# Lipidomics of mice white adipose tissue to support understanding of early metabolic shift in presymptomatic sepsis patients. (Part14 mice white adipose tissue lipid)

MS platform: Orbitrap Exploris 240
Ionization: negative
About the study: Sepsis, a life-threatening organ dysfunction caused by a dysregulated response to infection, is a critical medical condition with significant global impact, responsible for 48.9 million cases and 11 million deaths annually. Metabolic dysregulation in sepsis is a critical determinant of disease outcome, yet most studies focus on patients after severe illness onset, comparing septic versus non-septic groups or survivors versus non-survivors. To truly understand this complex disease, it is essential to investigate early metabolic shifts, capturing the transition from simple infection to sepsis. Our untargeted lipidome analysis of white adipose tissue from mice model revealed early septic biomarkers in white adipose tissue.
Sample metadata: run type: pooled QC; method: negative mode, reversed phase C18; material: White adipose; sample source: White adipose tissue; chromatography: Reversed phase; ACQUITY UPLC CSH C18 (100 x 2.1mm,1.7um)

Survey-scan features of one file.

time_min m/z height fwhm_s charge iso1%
0.83 822.106 3.4e5 3 - -
0.84 409.930 2.7e6 4 1 20
0.84 682.054 2.3e6 5 1 59
0.84 399.901 8.9e5 5 1 21
0.84 401.993 6.0e5 4 1 24
0.84 415.086 5.8e5 4 - -
0.84 469.941 4.7e5 4 - -
0.84 391.964 4.4e5 4 - -
0.84 607.987 3.4e5 3 - -
0.85 530.087 1.1e6 3 - -
0.85 414.995 1.0e6 3 1 27
0.85 511.162 9.5e5 3 1 35
0.85 638.009 6.9e5 4 1 63
0.85 345.031 6.5e5 3 - -
0.85 413.923 5.1e5 4 - -
0.85 609.057 4.6e5 3 - -
0.85 475.969 3.8e5 7 - -
0.85 653.101 3.4e5 5 1 67
0.86 540.115 1.3e6 3 - -
0.86 495.048 1.0e6 3 1 40
0.86 317.101 9.3e5 3 - -
0.86 742.021 6.2e5 3 1 66
0.86 423.891 5.0e5 3 - -
0.86 627.981 4.6e5 5 - -
0.86 336.025 4.1e5 3 - -
0.86 433.920 4.0e5 4 - -
0.86 325.996 4.0e5 3 - -
0.87 461.000 1.2e6 5 1 33
0.87 481.959 4.3e5 7 - -
0.88 300.026 2.3e6 5 - -
0.88 642.033 1.6e6 3 1 49
0.88 623.108 1.4e6 3 1 47
0.88 301.023 1.4e6 5 1 20
0.88 712.029 7.1e5 3 1 50
0.88 425.053 5.6e5 4 1 27
0.88 702.000 4.0e5 3 - -
0.88 569.130 3.5e5 4 - -
0.88 832.072 3.4e5 7 1 84
0.89 313.078 3.5e6 3 1 21
0.89 756.073 2.2e6 3 1 59
0.89 456.005 9.1e5 5 1 27
0.89 311.169 7.7e5 6 1 15
0.89 678.080 7.1e5 4 1 64
0.89 651.121 7.0e5 4 1 61
0.89 592.005 6.9e5 5 1 37
0.89 396.001 6.7e5 3 1 37
0.89 697.128 6.2e5 4 - -
0.89 716.053 4.7e5 3 - -
0.89 718.050 4.5e5 3 1 64
0.89 473.054 3.9e5 6 - -
0.90 388.155 2.3e6 3 1 22
0.90 440.940 1.3e6 10 - -
0.90 441.937 1.2e6 10 1 28
0.90 445.976 1.0e6 8 1 36
0.90 507.983 8.4e5 4 1 33
0.90 740.042 6.2e5 3 1 62
0.90 470.978 6.1e5 7 1 36
0.90 606.056 5.8e5 5 1 52
0.90 479.029 4.6e5 4 - -
0.91 451.966 1.1e6 7 1 24
0.91 497.954 7.0e5 6 1 36
0.92 209.013 1.4e6 3 - -
0.92 666.059 1.0e6 3 1 64
0.92 443.985 7.3e5 3 1 28
0.92 423.927 6.0e5 3 1 19
0.92 525.988 3.6e5 7 1 37
0.94 415.032 2.1e6 4 1 25
0.94 433.956 1.2e6 4 1 35
0.96 473.074 4.7e5 5 1 38
0.96 256.955 4.3e5 9 - -
0.96 491.998 4.1e5 4 1 36
0.96 587.959 3.3e5 8 1 40
0.98 225.025 5.8e5 5 - -
0.99 537.931 7.3e5 7 1 36
0.99 224.027 7.1e5 6 1 10
0.99 547.960 5.0e5 7 1 47
0.99 210.950 4.6e5 8 - -
0.99 535.019 3.6e5 4 - -
0.99 566.013 3.5e5 5 - -
1.00 551.983 2.7e6 5 1 41
1.00 562.012 2.4e6 5 1 42
1.00 517.967 2.1e6 4 1 33
1.00 533.059 2.1e6 5 1 38
1.00 497.910 1.8e6 3 1 36
1.00 612.331 7.5e5 5 1 27
1.00 519.006 6.9e5 7 - -
1.00 501.905 4.3e5 3 1 47
1.00 511.934 3.6e5 3 - -
1.01 740.042 2.3e6 3 - -
1.01 741.042 1.7e6 3 1 73
1.01 349.055 5.5e5 5 - -
1.01 460.949 5.0e5 5 - -
1.01 678.080 4.2e5 3 1 69
1.01 776.019 3.7e5 3 - -
1.01 777.020 3.5e5 3 - -
1.02 359.084 3.1e6 3 1 24
1.02 716.052 1.5e6 3 1 60
1.02 651.122 8.8e5 2 - -
1.02 652.122 6.2e5 2 1 57
1.02 401.052 5.6e5 3 - -
